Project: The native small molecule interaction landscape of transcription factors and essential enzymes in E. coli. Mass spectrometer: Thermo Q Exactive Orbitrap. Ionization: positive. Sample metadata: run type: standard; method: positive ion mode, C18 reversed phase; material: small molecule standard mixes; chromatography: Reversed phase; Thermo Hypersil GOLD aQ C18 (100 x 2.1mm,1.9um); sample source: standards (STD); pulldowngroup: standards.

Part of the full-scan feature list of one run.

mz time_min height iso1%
205.195 5.37 2.9e4 -
299.258 5.39 1.7e5 20
328.221 5.39 6.4e4 -
286.225 5.39 4.6e4 -
329.269 5.39 4.2e4 -
356.070 5.39 4.0e4 -
373.098 5.39 4.0e4 -
429.089 5.39 3.9e4 -
614.524 5.39 3.6e4 -
231.175 5.39 2.9e4 -
300.061 5.39 2.9e4 -
313.078 5.39 2.8e4 -
181.071 5.39 2.5e4 -
271.208 5.39 2.5e4 -
301.180 5.39 2.2e4 -
393.280 5.39 1.8e4 -
321.241 5.41 1.9e5 20
311.295 5.41 1.6e5 23
323.220 5.41 7.6e4 -
443.241 5.41 6.9e4 -
421.259 5.41 5.4e4 -
333.277 5.41 4.8e4 -
423.273 5.41 4.4e4 -
269.230 5.41 2.9e4 -
357.067 5.41 2.4e4 -
347.184 5.41 2.4e4 -
794.433 5.43 1.9e5 39
383.279 5.43 2.9e4 -
266.256 5.43 2.9e4 -
213.113 5.43 2.5e4 -
331.226 5.43 2.5e4 -
211.097 5.43 2.0e4 -
323.257 5.44 1.3e5 -
361.238 5.44 4.6e4 -
401.232 5.44 3.2e4 -
326.269 5.44 2.7e4 -
328.321 5.44 2.0e4 -
241.038 5.46 1.4e5 -
227.022 5.46 1.1e5 -
239.059 5.46 1.1e5 -
224.063 5.46 1.0e5 -
399.215 5.46 7.6e4 -
225.061 5.46 7.3e4 -
238.078 5.46 6.4e4 -
382.284 5.46 2.6e4 -
319.263 5.46 2.3e4 -
386.232 5.46 2.3e4 -
397.294 5.46 2.3e4 -
333.242 5.46 2.3e4 -
199.097 5.46 2.2e4 -
328.293 5.46 1.8e4 -
502.375 5.48 4.2e4 -
272.259 5.48 3.7e4 -
256.235 5.48 2.8e4 -
386.243 5.48 2.4e4 -
449.326 5.48 2.1e4 -
450.322 5.50 1.7e5 -
422.290 5.50 1.2e5 38
452.339 5.50 8.5e4 -
459.272 5.50 8.3e4 -
507.205 5.50 7.1e4 -
505.189 5.50 6.7e4 -
634.453 5.50 6.2e4 -
280.163 5.50 5.7e4 -
678.479 5.50 5.7e4 -
436.306 5.50 5.6e4 -
590.427 5.50 5.4e4 -
546.401 5.50 5.3e4 -
722.506 5.50 4.7e4 -
343.304 5.50 4.5e4 -
277.143 5.50 3.8e4 -
766.532 5.50 3.6e4 -
295.153 5.50 2.8e4 -
150.027 5.50 2.7e4 -
379.283 5.50 2.7e4 -
395.315 5.50 2.6e4 -
180.102 5.50 2.3e4 -
323.185 5.50 2.1e4 -
363.289 5.52 5.0e4 -
285.279 5.52 4.3e4 -
193.131 5.52 4.3e4 -
365.194 5.52 3.3e4 -
355.319 5.52 2.7e4 -
213.147 5.52 2.3e4 -
243.174 5.54 3.5e4 -
197.081 5.55 3.2e4 -
310.311 5.55 2.8e4 -
268.272 5.55 2.6e4 -
361.311 5.55 2.3e4 -
155.070 5.55 2.2e4 -
327.272 5.57 1.7e5 -
167.034 5.57 8.6e4 -
265.216 5.57 5.9e4 -
283.282 5.57 3.9e4 -
379.320 5.57 3.7e4 -
350.267 5.57 2.9e4 -
325.215 5.59 9.9e4 -
250.086 5.59 9.0e4 -
232.076 5.59 7.9e4 -
379.237 5.59 5.7e4 -
267.211 5.59 4.4e4 -
384.194 5.59 4.0e4 -
282.251 5.59 3.1e4 -
251.091 5.59 2.7e4 -
269.284 5.59 2.4e4 -
367.247 5.59 2.4e4 -
325.236 5.61 2.1e5 -
429.319 5.61 2.0e5 25
473.346 5.61 1.4e5 26
385.293 5.61 1.3e5 22
688.522 5.61 1.2e5 39
380.337 5.61 9.0e4 -
303.253 5.61 8.6e4 -
732.548 5.61 6.3e4 -
381.337 5.61 6.2e4 -
267.232 5.61 5.4e4 -
561.398 5.61 5.2e4 -
211.206 5.61 4.9e4 -
273.185 5.61 4.5e4 -
363.325 5.61 3.4e4 -
415.255 5.61 2.5e4 -
397.222 5.61 2.4e4 -
307.282 5.61 2.4e4 -
644.495 5.63 1.8e5 39
517.372 5.63 7.6e4 -
451.363 5.63 4.8e4 -
343.284 5.63 4.3e4 -
605.424 5.63 3.3e4 -
247.206 5.63 2.8e4 -
357.299 5.63 2.7e4 -
273.221 5.63 2.4e4 -
332.332 5.65 9.9e4 25
393.299 5.65 7.8e4 -
254.248 5.65 4.0e4 -
495.389 5.65 3.2e4 -
399.274 5.65 3.0e4 -
289.274 5.65 2.9e4 -
402.340 5.65 2.7e4 -
269.175 5.65 2.4e4 -
328.276 5.66 3.4e4 -
391.320 5.66 2.2e4 -
428.338 5.68 1.3e5 -
336.326 5.68 8.2e4 -
393.336 5.68 2.6e4 -
173.133 5.68 2.6e4 -
437.363 5.68 2.4e4 -
287.200 5.68 2.3e4 -
275.258 5.70 1.4e5 -
297.242 5.70 1.3e5 -
429.073 5.70 3.8e4 -
367.264 5.70 3.4e4 -
341.267 5.72 1.1e5 -
242.248 5.72 9.3e4 -
319.285 5.72 9.0e4 -
407.337 5.72 7.8e4 -
286.274 5.72 7.7e4 -
413.290 5.72 7.0e4 -
429.339 5.72 6.5e4 -
411.327 5.72 5.5e4 -
352.321 5.72 4.3e4 -
289.252 5.72 4.2e4 -
335.294 5.72 3.7e4 -
365.305 5.72 3.3e4 -
377.305 5.72 3.2e4 -
467.802 5.72 2.6e4 -
409.294 5.72 2.2e4 -
422.290 5.74 9.3e4 -
298.274 5.74 3.9e4 -
257.190 5.74 3.4e4 -
463.341 5.74 2.9e4 -
425.288 5.76 1.6e5 -
259.206 5.76 8.0e4 -
309.241 5.76 5.8e4 -
270.251 5.76 3.2e4 -
309.131 5.76 2.5e4 -
397.294 5.76 2.4e4 -
420.332 5.77 1.4e5 -
171.138 5.77 1.1e5 -
566.067 5.77 6.8e4 -
403.306 5.77 6.5e4 -
245.226 5.77 4.1e4 -
283.247 5.77 3.0e4 -
492.324 5.77 2.9e4 -
315.195 5.77 2.9e4 -
333.242 5.77 2.5e4 -
682.364 5.79 1.7e5 48
668.348 5.79 1.4e5 -
737.231 5.79 1.4e5 -
695.359 5.79 8.5e4 -
419.235 5.79 7.9e4 -
326.378 5.79 6.3e4 -
203.107 5.79 2.6e4 -
407.315 5.81 4.3e4 -
519.141 5.81 4.1e4 -
405.285 5.81 2.6e4 -
235.097 5.81 2.4e4 -
346.331 5.83 1.2e5 -
497.279 5.83 9.8e4 36
896.480 5.83 8.9e4 -
281.295 5.83 5.0e4 -
